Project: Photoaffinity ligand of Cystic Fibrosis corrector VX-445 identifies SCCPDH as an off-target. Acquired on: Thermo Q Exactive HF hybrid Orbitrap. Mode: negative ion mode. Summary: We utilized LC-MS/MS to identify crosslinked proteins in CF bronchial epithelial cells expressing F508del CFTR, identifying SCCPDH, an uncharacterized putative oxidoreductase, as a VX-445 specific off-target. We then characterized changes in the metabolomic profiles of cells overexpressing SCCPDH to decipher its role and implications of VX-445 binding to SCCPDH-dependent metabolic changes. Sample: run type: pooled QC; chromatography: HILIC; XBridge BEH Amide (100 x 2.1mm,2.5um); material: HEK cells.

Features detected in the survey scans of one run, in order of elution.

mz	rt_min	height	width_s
561.038	2.62	2.2e4	4
267.008	2.62	2.0e4	26
477.037	2.62	1.9e4	7
315.028	2.62	1.8e4	18
517.031	2.62	1.8e4	4
178.993	2.62	1.7e4	9
463.040	2.62	1.6e4	5
135.026	2.63	1.1e5	13
161.026	2.63	3.4e4	10
451.040	2.63	2.8e4	24
256.986	2.63	2.3e4	33
523.003	2.63	2.2e4	16
437.006	2.63	2.1e4	67
294.983	2.63	2.0e4	26
529.012	2.63	1.8e4	27
512.999	2.63	1.8e4	5
442.997	2.63	1.8e4	10
420.994	2.63	1.8e4	35
483.046	2.63	1.7e4	7
545.044	2.63	1.7e4	3
292.987	2.63	1.6e4	17
229.952	2.63	9.8e4	38
368.999	2.63	4.4e4	110
144.959	2.63	4.3e4	80
465.018	2.63	3.7e4	31
180.989	2.63	3.7e4	28
252.088	2.63	3.6e4	5
411.009	2.63	3.0e4	27
278.981	2.63	1.8e4	26
277.984	2.63	1.8e4	7
328.987	2.63	1.7e4	3
597.019	2.63	1.6e4	5
106.041	2.64	7.2e4	4
192.998	2.64	4.3e4	10
335.014	2.64	3.5e4	26
427.003	2.64	2.5e4	16
204.989	2.64	2.3e4	23
317.023	2.64	2.3e4	17
173.003	2.64	2.3e4	7
579.029	2.64	2.0e4	6
287.033	2.64	1.6e4	10
411.028	2.64	1.6e4	15
179.056	2.65	7.3e4	9
313.052	2.65	6.5e4	35
114.024	2.65	5.2e4	10
187.049	2.65	4.2e4	7
134.030	2.65	3.4e4	7
387.009	2.65	3.0e4	12
425.006	2.65	2.9e4	17
230.988	2.65	2.7e4	8
363.009	2.65	2.6e4	22
208.072	2.65	2.6e4	10
479.034	2.65	2.4e4	30
445.031	2.65	2.3e4	15
188.920	2.65	2.2e4	7
441.019	2.65	2.1e4	18
521.006	2.65	2.0e4	5
543.010	2.65	1.9e4	6
533.044	2.65	1.8e4	7
395.034	2.65	1.8e4	8
357.017	2.65	1.8e4	5
221.012	2.66	1.5e5	18
155.951	2.66	8.3e4	18
71.014	2.66	5.0e4	12
483.009	2.66	3.7e4	24
365.006	2.66	3.4e4	75
223.020	2.66	3.1e4	2
248.999	2.66	2.8e4	6
475.003	2.66	2.2e4	27
260.998	2.66	1.9e4	2
138.860	2.66	1.8e4	3
489.038	2.66	1.7e4	2
136.862	2.66	5.4e4	22
505.012	2.66	4.0e4	44
286.996	2.66	3.7e4	15
519.028	2.66	3.2e4	26
439.002	2.66	3.1e4	47
406.997	2.66	3.1e4	19
475.021	2.66	2.6e4	10
331.022	2.66	2.3e4	26
363.028	2.66	1.9e4	22
427.041	2.66	1.8e4	4
239.015	2.66	1.7e4	2
497.025	2.66	3.2e4	14
380.999	2.66	2.8e4	20
271.021	2.66	2.3e4	5
499.022	2.66	2.2e4	22
136.964	2.66	2.2e4	3
477.000	2.66	1.9e4	22
561.039	2.66	1.9e4	8
549.038	2.66	1.8e4	6
473.005	2.67	4.2e4	37
194.988	2.67	4.0e4	34
289.012	2.67	3.3e4	105
331.002	2.67	2.8e4	54
143.864	2.67	2.4e4	18
501.000	2.67	2.4e4	26
288.986	2.67	2.4e4	6
493.031	2.67	2.2e4	19
227.973	2.67	2.0e4	13
